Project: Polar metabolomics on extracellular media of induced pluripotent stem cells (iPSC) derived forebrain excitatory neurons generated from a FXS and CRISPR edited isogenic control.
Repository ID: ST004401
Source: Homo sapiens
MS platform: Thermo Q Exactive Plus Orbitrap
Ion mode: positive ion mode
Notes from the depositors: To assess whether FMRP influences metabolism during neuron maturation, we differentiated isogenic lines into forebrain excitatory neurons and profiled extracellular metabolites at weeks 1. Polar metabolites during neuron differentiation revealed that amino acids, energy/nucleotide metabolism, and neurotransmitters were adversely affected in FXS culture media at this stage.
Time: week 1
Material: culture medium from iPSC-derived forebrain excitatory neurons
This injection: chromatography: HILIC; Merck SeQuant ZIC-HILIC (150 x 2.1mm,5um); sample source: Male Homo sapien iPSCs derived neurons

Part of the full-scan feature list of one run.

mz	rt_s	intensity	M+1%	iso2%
202.922	92	2.7e4	-	-
107.967	92	2.4e4	-	-
206.154	93	2.0e5	-	-
293.222	93	3.5e4	-	-
303.123	93	3.5e4	-	-
240.170	93	3.1e4	-	-
236.035	93	2.7e4	-	-
124.041	93	2.3e4	-	-
146.118	95	1.2e5	-	-
87.100	95	3.7e4	-	-
181.133	95	3.0e4	-	-
423.183	95	2.5e4	-	-
238.118	95	2.4e4	-	-
138.066	96	1.9e5	-	-
139.087	96	1.3e5	-	-
156.138	96	4.4e4	-	-
141.139	96	4.1e4	-	-
193.002	96	3.5e4	-	-
84.064	96	2.7e4	-	-
162.066	96	2.5e4	-	-
212.105	98	3.8e4	-	-
221.074	98	3.2e4	-	-
228.196	98	2.6e4	-	-
149.060	98	2.6e4	-	-
126.075	98	2.5e4	-	-
186.113	99	3.2e4	-	-
182.129	99	3.0e4	-	-
190.098	99	2.6e4	-	-
194.141	99	2.6e4	-	-
184.133	101	2.4e4	-	-
215.158	102	3.3e4	-	-
332.185	102	2.3e4	-	-
122.060	105	4.3e4	-	-
252.025	105	3.5e4	-	-
168.062	105	3.0e4	-	-
106.066	105	3.0e4	-	-
257.960	105	2.8e4	-	-
199.217	106	9.7e4	-	-
335.158	106	3.9e4	-	-
147.081	106	3.3e4	-	-
118.082	108	9.0e4	-	-
168.102	108	4.4e4	-	-
199.108	108	3.9e4	-	-
203.184	108	3.6e4	-	-
157.989	108	3.4e4	-	-
125.038	108	3.0e4	-	-
187.144	108	3.0e4	-	-
155.154	109	2.0e5	-	-
192.138	109	1.4e5	-	-
182.190	109	1.1e5	-	-
178.115	109	6.0e4	-	-
178.116	109	4.4e4	-	-
102.055	109	3.8e4	-	-
118.092	109	3.8e4	-	-
128.144	109	3.4e4	-	-
232.154	109	3.3e4	-	-
127.062	109	3.1e4	-	-
204.088	109	3.0e4	-	-
245.150	109	3.0e4	-	-
178.133	109	2.9e4	-	-
212.106	111	3.8e4	-	-
144.077	111	3.4e4	-	-
236.128	111	2.7e4	-	-
225.131	112	1.1e5	-	-
776.232	112	1.1e5	-	-
118.083	112	9.8e4	-	-
777.233	112	8.5e4	-	-
704.212	112	8.3e4	-	-
778.231	112	7.2e4	-	-
850.251	112	6.1e4	-	-
851.252	112	5.8e4	-	-
311.126	112	5.3e4	-	-
179.120	112	3.9e4	-	-
290.123	112	3.3e4	-	-
170.165	112	3.2e4	-	-
164.071	112	3.2e4	-	-
702.213	114	1.4e5	-	-
628.195	114	1.4e5	56	50
355.069	114	4.3e4	-	-
468.389	114	3.7e4	-	-
101.116	114	3.7e4	-	-
105.074	114	2.7e4	-	-
371.101	115	1.6e5	30	-
223.064	115	1.0e5	-	-
554.176	115	9.4e4	57	-
463.131	115	6.7e4	-	-
238.180	115	2.8e4	-	-
471.294	117	1.5e5	-	-
485.290	117	1.1e5	-	-
502.316	117	9.1e4	-	-
297.082	117	7.1e4	-	-
445.120	117	5.8e4	-	-
222.149	117	4.3e4	-	-
336.228	118	1.7e5	-	-
211.181	118	8.6e4	-	-
177.139	118	4.8e4	-	-
98.982	119	2.8e5	-	-
119.086	119	2.3e5	-	-
125.082	119	2.0e5	-	-
414.215	119	2.0e5	-	-
